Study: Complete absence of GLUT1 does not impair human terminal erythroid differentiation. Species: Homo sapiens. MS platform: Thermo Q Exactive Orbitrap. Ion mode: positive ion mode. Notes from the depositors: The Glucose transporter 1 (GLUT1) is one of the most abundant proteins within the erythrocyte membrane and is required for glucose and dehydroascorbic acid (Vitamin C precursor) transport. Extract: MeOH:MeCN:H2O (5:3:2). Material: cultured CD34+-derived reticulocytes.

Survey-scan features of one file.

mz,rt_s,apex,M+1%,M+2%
150.0662,200,6.5e3,-,-
367.3356,201,1.8e4,28,-
595.4328,201,1.0e4,-,-
298.3102,201,8.4e3,-,-
745.5893,201,6.4e3,-,-
717.6355,201,4.4e3,-,-
103.0871,201,7.6e3,-,-
496.4205,201,6.7e3,-,-
136.0869,202,7.4e4,-,-
153.1134,202,5.6e4,-,-
161.0821,202,3.6e4,-,-
155.1290,202,3.0e4,-,-
76.0401,202,2.0e4,-,-
101.0670,202,1.9e4,-,-
167.0927,202,9.5e3,-,-
559.1309,202,7.6e3,-,-
142.0611,202,7.5e3,-,-
181.1447,202,7.2e3,-,-
178.1086,202,7.2e3,-,-
180.1242,202,7.1e3,-,-
218.1035,202,6.7e3,-,-
130.0976,202,6.5e3,-,-
113.0907,202,6.4e3,-,-
121.0763,202,6.3e3,-,-
732.6081,202,5.7e3,-,-
767.5755,202,5.5e3,-,-
127.0504,202,5.1e3,-,-
180.0766,202,4.3e3,-,-
343.2855,202,2.3e4,-,-
354.3183,202,1.4e4,-,-
304.2997,202,5.2e3,-,-
689.5583,202,4.7e3,-,-
336.3256,203,2.2e4,-,-
146.1176,203,6.4e3,-,-
270.2789,204,5.7e3,-,-
851.5564,204,5.0e3,-,-
518.3215,204,6.9e3,-,-
168.1131,204,5.4e3,-,-
284.2945,205,1.8e4,-,-
612.5038,205,1.0e4,-,-
261.1307,205,5.1e3,-,-
158.0812,205,4.7e3,-,-
729.2893,205,7.7e3,-,-
398.8419,205,6.8e3,-,-
148.0968,205,6.0e3,-,-
231.1433,205,5.6e3,-,-
730.5927,205,3.9e3,-,-
731.4143,206,8.9e3,-,-
619.2894,206,7.4e3,-,-
897.4765,206,6.8e3,-,-
675.3519,206,6.0e3,-,-
147.9774,206,5.6e3,-,-
841.4141,206,5.6e3,-,-
311.2554,206,5.2e3,-,-
372.1012,206,5.1e3,-,-
445.1198,206,4.4e3,-,-
496.3392,206,2.3e4,-,-
568.4777,206,1.2e4,-,-
563.2270,206,1.1e4,-,-
955.5895,206,7.7e3,-,-
788.5451,206,5.6e3,-,-
341.2661,206,5.4e3,-,-
717.6353,206,4.2e3,-,-
225.1961,206,4.1e3,-,-
137.0652,206,4.1e3,-,-
786.5034,207,3.1e4,-,-
733.5564,207,7.7e3,-,-
501.3759,207,4.8e3,-,-
712.4901,207,9.5e3,-,-
184.1443,207,4.8e3,-,-
702.5391,208,1.0e4,-,-
524.4516,208,1.0e4,-,-
742.5691,208,1.0e4,-,-
797.5258,208,7.3e3,-,-
381.3291,208,6.5e3,-,-
814.5703,208,6.2e3,-,-
745.5908,208,5.7e3,-,-
424.3629,208,5.6e3,-,-
437.3451,208,5.6e3,-,-
422.3834,208,5.2e3,-,-
768.5517,208,9.5e4,-,-
764.5211,208,8.3e4,45,-
790.5351,208,6.2e4,-,-
298.3101,208,5.4e4,-,-
794.5661,208,2.9e4,-,-
787.5070,208,1.8e4,-,-
578.3807,208,1.7e4,32,-
748.5258,208,1.2e4,-,-
728.5570,208,9.7e3,-,-
600.3624,208,8.3e3,-,-
758.2209,208,8.3e3,71,-
783.0674,208,7.6e3,-,-
808.4851,208,7.5e3,-,-
797.5853,208,6.6e3,-,-
772.6178,208,6.3e3,-,-
771.6067,208,5.8e3,-,-
821.6218,208,5.5e3,-,-
403.3567,208,5.4e3,-,-
281.1647,208,5.4e3,-,-
745.5546,208,5.2e3,-,-
570.4567,208,5.0e3,-,-
111.0920,209,1.3e5,-,-
101.0670,209,2.1e4,-,-
125.1075,209,2.0e4,-,-
485.3809,209,1.3e4,-,-
169.1447,209,1.1e4,-,-
139.1230,209,9.1e3,-,-
257.1357,209,8.6e3,-,-
698.5386,209,8.4e3,-,-
127.1231,209,8.0e3,-,-
139.0978,209,8.0e3,-,-
178.1086,209,7.6e3,-,-
117.1389,209,6.6e3,-,-
810.5254,209,6.3e3,-,-
224.9880,209,5.7e3,-,-
820.5238,209,5.5e3,-,-
270.2788,209,1.9e4,-,-
809.6487,209,9.1e3,-,-
419.3514,209,8.2e3,-,-
798.6337,209,6.3e3,-,-
785.6500,209,6.3e3,-,-
512.4155,209,5.6e3,-,-
441.3548,210,1.1e4,-,-
436.3991,210,8.1e3,-,-
771.5693,210,7.2e3,-,-
180.0767,210,6.0e3,-,-
822.5348,210,5.7e3,-,-
312.3256,211,4.0e4,20,-
135.0791,211,2.6e4,-,-
484.3990,211,1.6e4,-,-
461.3231,211,1.1e4,-,-
267.1564,211,6.3e3,-,-
163.0977,211,1.6e5,-,-
98.0718,211,1.0e5,-,-
96.0562,211,5.6e4,-,-
96.0688,211,3.9e4,-,-
84.0563,211,3.3e4,-,-
121.0637,211,3.2e4,-,-
150.1026,211,2.5e4,-,-
202.1086,211,1.6e4,-,-
105.0452,211,1.2e4,-,-
97.0640,211,1.1e4,-,-
156.0767,211,1.1e4,-,-
86.0374,211,1.1e4,-,-
101.0351,211,1.0e4,-,-
106.0404,211,9.1e3,-,-
159.0665,211,8.7e3,-,-
170.1539,211,8.1e3,-,-
176.1056,211,7.9e3,-,-
218.1035,211,7.8e3,-,-
82.0425,211,7.8e3,-,-
130.0500,211,6.8e3,-,-
113.0906,211,6.4e3,-,-
142.1226,211,5.3e3,-,-
168.1131,211,5.1e3,-,-
615.4435,212,7.6e3,-,-
150.0662,212,6.7e3,-,-
115.5740,212,6.5e3,-,-
117.1026,212,6.1e3,-,-
117.0743,212,4.4e3,-,-
122.0715,213,1.2e5,-,-
137.0821,213,5.9e4,-,-
155.1290,213,3.4e4,-,-
383.3304,213,9.5e3,-,-
536.5032,213,8.4e3,-,-
180.1242,213,8.3e3,-,-
174.0899,213,7.3e3,-,-
164.1182,213,7.0e3,-,-
90.0556,213,7.0e3,-,-
190.1085,213,6.7e3,-,-
191.1284,213,6.1e3,-,-
73.0293,213,4.6e3,-,-
415.3566,213,1.4e4,-,-
558.4850,213,1.3e4,-,-
226.2164,213,1.0e4,-,-
140.0818,214,2.6e5,-,-
179.0926,214,2.3e5,-,-
97.0766,214,8.4e4,-,-
110.0717,214,7.5e4,-,-
136.0869,214,6.5e4,-,-
128.1183,214,5.8e4,-,-
124.0507,214,5.5e4,-,-
161.0821,214,4.0e4,-,-
401.3410,214,2.7e4,33,-
152.0818,214,2.5e4,-,-
167.0927,214,9.2e3,-,-
127.1061,214,8.2e3,-,-
103.0871,214,7.4e3,-,-
150.0900,214,7.3e3,-,-
129.1024,214,7.1e3,-,-
89.0716,214,4.9e3,-,-
791.5385,215,2.9e4,-,-
812.5149,215,2.1e4,51,-
527.3914,215,2.0e4,-,-
138.9064,215,9.0e3,-,-
147.0664,215,8.3e3,-,-
142.0611,215,7.3e3,-,-
398.8420,215,7.1e3,-,-
706.5370,215,6.9e3,-,-
341.2658,215,5.3e3,-,-
82.0533,215,2.4e5,-,-
483.3651,215,3.7e4,-,-
387.3253,215,3.1e4,38,-
139.0739,215,1.9e4,-,-
385.1779,215,1.1e4,-,-
730.5382,215,1.1e4,-,-
544.3368,215,5.7e3,-,-
141.9586,215,5.3e3,-,-
261.1307,215,4.5e3,-,-
772.6183,215,4.5e3,-,-
436.3417,216,2.3e5,29,-
149.0233,216,1.5e5,9,-
429.2398,216,4.2e4,29,-
803.5415,216,3.7e4,-,-
215.0890,216,1.1e4,-,-
167.0338,216,9.3e3,-,-
112.0954,216,8.1e3,-,-
142.0975,216,7.2e3,-,-
301.1407,216,6.9e3,-,-
127.0503,216,5.7e3,-,-
142.1339,216,5.6e3,-,-
391.2837,216,2.6e5,26,-
439.3389,216,2.5e4,-,-
279.1588,216,2.4e4,-,-
531.3885,216,8.4e3,-,-
172.9563,216,6.4e3,-,-
205.0171,216,5.4e3,-,-
340.3570,217,5.6e4,22,-
121.0763,217,8.7e3,-,-
130.0976,217,7.8e3,-,-
139.0501,217,7.7e3,-,-
224.9881,217,5.2e3,-,-
366.3727,217,7.3e4,27,-
802.5663,217,1.0e4,-,-
255.0585,217,7.3e3,-,-
839.5106,217,6.1e3,-,-
131.5336,217,5.2e3,-,-
393.2971,218,1.4e5,22,-
518.3753,218,3.6e4,36,-
416.3729,218,3.6e4,28,-
371.3152,218,3.4e4,25,-
840.5221,218,1.4e4,-,-
522.3551,218,1.0e4,-,-
409.2709,218,6.5e3,-,-
200.9723,218,5.5e3,-,-
282.2788,218,4.8e3,-,-
495.2994,218,3.2e4,-,-
312.3256,218,3.1e4,-,-
473.3176,218,2.4e4,-,-
795.5705,218,1.5e4,-,-
398.3401,218,1.2e4,-,-
794.5055,218,7.6e3,-,-
385.2922,218,7.1e3,-,-
610.1833,218,5.9e3,-,-
512.4152,218,5.8e3,-,-
842.5216,218,5.5e3,-,-
281.1648,218,5.2e3,-,-
785.6502,218,4.9e3,-,-
270.2788,219,5.3e4,21,-
792.5493,219,2.6e4,-,-
814.5344,219,1.3e4,-,-
231.1433,219,5.3e3,-,-
98.9193,219,4.8e3,-,-
767.5750,219,4.3e3,-,-
473.3444,219,4.2e3,-,-
171.0994,219,6.8e3,-,-
872.5374,219,5.3e3,-,-
838.5063,220,1.2e4,-,-
855.2056,220,9.1e3,-,-
833.6482,220,6.2e3,-,-
717.6350,220,5.9e3,-,-
90.9773,220,2.1e5,-,-
850.2502,220,2.3e4,67,77
471.3441,220,1.8e4,-,-
773.5263,220,1.3e4,-,-
241.1408,220,1.3e4,-,-
878.2814,220,9.5e3,-,-
355.0696,220,8.5e3,-,-
559.4829,221,2.4e4,-,-
167.0927,221,1.6e4,-,-
449.3621,221,1.5e4,-,-
494.4198,221,1.1e4,-,-
816.5480,221,9.5e3,-,-
191.1287,221,8.5e3,-,-
185.0613,221,8.0e3,-,-
385.3460,221,2.6e5,26,5
111.0921,221,2.2e5,7,5
122.0715,221,2.1e5,-,-
126.1027,221,1.8e5,-,-
112.0873,221,1.8e5,6,-
87.0924,221,1.3e5,-,-
213.1096,221,1.2e5,-,-
110.0717,221,1.2e5,-,-
136.0869,221,1.1e5,-,-
153.1134,221,9.4e4,-,-
97.0766,221,9.3e4,-,-
128.1184,221,8.7e4,-,-
124.0508,221,8.0e4,-,-
95.0610,221,7.5e4,-,-
109.0764,221,6.0e4,-,-
138.1026,221,5.8e4,-,-
161.0821,221,5.4e4,-,-
120.0559,221,5.4e4,-,-
151.0979,221,5.4e4,-,-
70.0660,221,5.3e4,-,-
155.1291,221,5.3e4,-,-
581.4647,221,4.6e4,38,-
150.1026,221,4.0e4,-,-
140.1182,221,4.0e4,-,-
135.0791,221,3.6e4,-,-
167.1291,221,3.5e4,-,-
134.0713,221,3.4e4,-,-
383.3304,221,3.3e4,-,-
152.1182,221,3.2e4,-,-
125.1075,221,3.2e4,-,-
426.3723,221,3.1e4,37,-
160.0743,221,3.0e4,-,-
149.0822,221,2.9e4,-,-
108.0560,221,2.8e4,-,-
175.0981,221,2.8e4,-,-
154.0974,221,2.5e4,-,-
194.1400,221,2.3e4,-,-
114.1029,221,2.3e4,-,-
84.0564,221,2.2e4,-,-
164.1012,221,2.1e4,-,-
217.1045,221,2.0e4,-,-
135.0666,221,2.0e4,-,-
192.1242,221,1.9e4,-,-
202.1088,221,1.9e4,-,-
169.1447,221,1.8e4,-,-
604.5404,221,1.7e4,-,-
179.1291,221,1.6e4,-,-
154.1338,221,1.5e4,-,-
200.0930,221,1.5e4,-,-
181.1447,221,1.4e4,-,-
177.0771,221,1.4e4,-,-
147.0664,221,1.3e4,-,-
133.1013,221,1.3e4,-,-
145.1011,221,1.3e4,-,-
139.0978,221,1.3e4,-,-
115.0869,221,1.2e4,-,-
150.0662,221,1.1e4,-,-
142.0975,221,1.1e4,-,-
159.0666,221,1.0e4,-,-
190.1086,221,1.0e4,-,-
157.0835,221,9.9e3,-,-
163.0614,221,7.2e3,-,-
820.5214,221,6.2e3,-,-
173.0785,222,2.5e4,-,-
185.1147,222,1.4e4,-,-
267.1566,222,9.1e3,-,-
218.1036,222,9.0e3,-,-
193.1084,222,8.5e3,-,-
193.1311,222,7.6e3,-,-
159.1169,222,7.5e3,-,-
684.2017,222,5.7e3,-,-
214.1129,223,1.3e4,-,-
447.1160,223,1.0e4,-,-
467.1017,223,2.0e5,40,22
101.0715,223,1.7e5,6,-
118.1229,223,1.2e5,-,-
121.9664,223,1.2e5,-,-
184.0580,223,1.1e5,-,-
130.1591,223,1.0e5,-,-
116.1437,223,5.1e4,-,-
115.1233,223,4.6e4,-,-
99.0922,223,4.2e4,-,-
248.1635,223,3.5e4,-,-
190.9017,223,3.5e4,-,-
962.6701,223,2.9e4,-,-
258.1460,223,2.8e4,-,-
483.0755,223,2.6e4,-,-
141.0658,223,2.5e4,-,-
848.5363,223,2.3e4,79,-
182.1903,223,2.2e4,-,-
112.1125,223,2.2e4,-,-
90.0920,223,2.1e4,-,-
141.1023,223,1.8e4,-,-
135.0029,223,1.8e4,-,-
127.0867,223,1.7e4,-,-
213.0869,223,1.5e4,-,-
155.1542,223,1.5e4,-,-
225.1346,223,1.4e4,-,-
318.1669,223,1.2e4,-,-
129.0660,223,1.0e4,-,-
69.0456,224,2.6e5,4,-
80.9486,224,2.5e5,-,-
216.9226,224,2.5e5,-,-
128.1435,224,2.2e5,-,-
955.5685,224,1.7e5,64,22
353.2193,224,1.6e5,22,-
184.8889,224,1.1e5,-,-
934.6391,224,1.1e5,64,21
330.2033,224,1.1e5,16,-
171.1855,224,1.1e5,-,-
131.9618,224,1.0e5,-,-
206.1399,224,9.2e4,12,-
82.9456,224,9.2e4,-,-
462.1460,224,8.8e4,34,24
218.9196,224,8.1e4,-,-
